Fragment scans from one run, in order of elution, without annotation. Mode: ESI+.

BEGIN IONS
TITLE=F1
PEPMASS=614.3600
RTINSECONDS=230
89.0599 75
129.0506 49
133.0866 66
186.1169 48
189.0450 46
199.1247 73
204.0995 50
235.7951 100
403.2303 69
437.3228 52
468.2470 81
560.3066 48
606.6890 67
609.0193 64
END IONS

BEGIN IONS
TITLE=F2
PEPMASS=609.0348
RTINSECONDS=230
89.0593 57
133.0847 88
144.0781 15
146.0941 29
155.1011 23
168.1069 25
177.1114 100
180.1010 20
183.1005 16
188.1018 29
199.1237 19
221.1356 22
243.1518 20
265.1618 15
END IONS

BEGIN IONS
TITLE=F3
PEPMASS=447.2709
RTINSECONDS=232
105.9765 29
126.0187 37
143.0012 28
192.1392 28
197.1857 27
263.0692 28
286.1306 47
299.1402 100
300.1348 54
319.1100 32
324.1457 39
366.0518 30
370.4049 28
388.0970 41
END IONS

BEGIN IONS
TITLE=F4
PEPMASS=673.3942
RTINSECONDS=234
166.0864 65
177.1105 47
178.1231 41
188.1058 39
199.1192 37
287.1590 34
377.7312 35
443.3561 40
449.1060 32
560.2379 38
564.5573 41
599.0064 44
671.7416 50
673.3937 100
END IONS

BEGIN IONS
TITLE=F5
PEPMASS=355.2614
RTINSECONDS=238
85.0280 6
89.0595 5
95.0864 8
118.0727 6
119.0841 6
161.1327 8
175.0085 6
210.1083 6
213.1553 9
295.8940 6
317.2596 7
330.1505 9
353.2868 9
355.2631 100
END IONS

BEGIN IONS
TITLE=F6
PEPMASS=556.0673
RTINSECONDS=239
89.0597 100
118.0947 17
124.0833 40
133.0863 82
139.0515 20
144.0773 17
146.0835 22
155.1015 19
166.0924 25
168.1070 18
177.1102 38
178.1196 24
210.1198 17
221.1360 21
END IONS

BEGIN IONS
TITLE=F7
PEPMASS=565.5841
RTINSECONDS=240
80.0562 41
89.0608 100
102.0667 24
124.0818 46
133.0864 84
144.0795 25
146.0957 28
166.0895 29
177.1133 98
188.1086 24
221.1245 22
263.1423 21
509.1836 20
545.2104 33
END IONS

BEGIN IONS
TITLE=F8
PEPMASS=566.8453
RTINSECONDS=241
87.0431 26
89.0612 60
102.0687 18
124.0801 15
133.0866 100
146.0950 24
155.0989 27
168.1090 26
177.1135 61
178.1160 11
199.1273 21
221.1413 22
527.2021 10
545.2081 25
END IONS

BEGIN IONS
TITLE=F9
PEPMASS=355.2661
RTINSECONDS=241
81.0706 9
95.0863 15
119.0858 11
129.0694 10
135.1174 12
147.1169 21
159.1152 15
167.0898 9
175.1384 10
209.1353 14
213.1647 17
241.1898 12
353.2389 12
355.2673 100
END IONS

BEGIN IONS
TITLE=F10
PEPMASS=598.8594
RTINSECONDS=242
80.0559 34
87.0455 22
89.0606 66
102.0692 33
124.0818 22
133.0870 100
155.1025 20
164.1083 18
166.0932 38
177.1136 72
188.1038 18
199.1305 21
221.1398 27
232.1292 15
END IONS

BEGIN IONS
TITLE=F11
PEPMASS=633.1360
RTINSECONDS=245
80.0562 17
87.0457 13
89.0611 79
102.0695 21
117.0933 12
124.0829 23
133.0869 100
146.0943 26
155.1019 26
168.1098 21
177.1144 56
199.1280 25
221.1421 26
243.1535 21
END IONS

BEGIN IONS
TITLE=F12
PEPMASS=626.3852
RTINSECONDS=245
80.0567 7
89.0592 28
102.0683 11
124.0831 9
133.0879 24
166.0904 11
177.1155 19
199.1217 7
210.1169 7
247.9347 9
269.9409 7
541.0132 12
623.0380 100
624.0381 26
END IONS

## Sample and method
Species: Homo sapiens
MS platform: impact
Study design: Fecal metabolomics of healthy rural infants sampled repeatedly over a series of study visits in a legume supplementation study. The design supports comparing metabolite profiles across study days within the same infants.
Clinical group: healthy
Method: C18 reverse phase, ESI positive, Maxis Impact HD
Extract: ethanol-water (9:1)
Material: feces
Time: day 2
Title: Malawi Legume Study
Tags: Stool, metabolomics
Accession: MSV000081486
